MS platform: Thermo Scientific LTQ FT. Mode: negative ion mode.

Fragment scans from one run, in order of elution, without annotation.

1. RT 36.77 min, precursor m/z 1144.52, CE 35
1098.11:100

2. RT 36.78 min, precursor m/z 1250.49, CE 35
1030.27:100 1031.28:32 898.27:9 868.32:9 869.37:3 899.39:3

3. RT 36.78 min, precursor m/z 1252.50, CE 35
1030.25:100 1031.24:44 1032.25:10 898.30:7 868.28:7 869.29:3 899.41:3

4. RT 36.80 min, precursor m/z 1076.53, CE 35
1030.26:100

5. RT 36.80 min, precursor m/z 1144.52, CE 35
1098.18:100 1030.32:2

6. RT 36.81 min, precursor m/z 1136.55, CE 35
1090.19:100 1088.20:4

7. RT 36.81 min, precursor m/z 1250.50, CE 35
1030.30:100 1031.27:31 898.31:10 868.28:8 899.43:4 1202.18:2

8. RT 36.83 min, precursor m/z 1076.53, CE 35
1030.23:100

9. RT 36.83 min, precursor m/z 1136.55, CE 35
1090.38:100 1089.77:11 1088.25:2

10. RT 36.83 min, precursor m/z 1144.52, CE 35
1098.10:100 1052.29:3 1030.38:2

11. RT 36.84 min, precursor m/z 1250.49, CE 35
1030.25:100 1031.24:38 898.30:8 868.29:8 1202.20:6 1203.13:5 899.25:4 869.44:3 1201.43:2

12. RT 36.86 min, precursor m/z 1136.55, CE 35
1090.29:100

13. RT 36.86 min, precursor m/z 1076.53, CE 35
1030.33:100

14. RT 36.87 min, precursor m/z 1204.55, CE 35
1158.10:100 1090.27:3

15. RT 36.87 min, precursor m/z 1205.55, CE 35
1158.13:100 1159.15:28 1157.53:6

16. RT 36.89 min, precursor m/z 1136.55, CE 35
1090.23:100

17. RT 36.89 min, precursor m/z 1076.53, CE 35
1030.31:100

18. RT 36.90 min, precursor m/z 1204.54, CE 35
1158.10:100 1090.26:2

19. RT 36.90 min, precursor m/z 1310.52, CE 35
1090.25:100 928.32:11 958.28:9 1091.25:2

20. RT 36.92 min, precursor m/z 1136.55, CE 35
1090.25:100

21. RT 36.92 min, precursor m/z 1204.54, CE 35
1158.17:100 1090.41:3

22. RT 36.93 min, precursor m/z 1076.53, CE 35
1030.27:100

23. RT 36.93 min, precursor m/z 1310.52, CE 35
1090.23:100 928.33:11 958.29:10 1091.35:6

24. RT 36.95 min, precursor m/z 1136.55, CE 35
1090.26:100

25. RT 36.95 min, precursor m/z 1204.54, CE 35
1158.12:100 1090.24:3

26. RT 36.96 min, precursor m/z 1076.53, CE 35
1030.26:100

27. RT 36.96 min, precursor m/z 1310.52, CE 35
1090.25:100 928.31:10 958.31:9 1091.20:8

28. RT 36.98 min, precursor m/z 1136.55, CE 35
1090.26:100

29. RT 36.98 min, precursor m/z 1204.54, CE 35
1158.26:100 1157.61:8 1090.31:2

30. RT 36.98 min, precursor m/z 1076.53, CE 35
1030.27:100
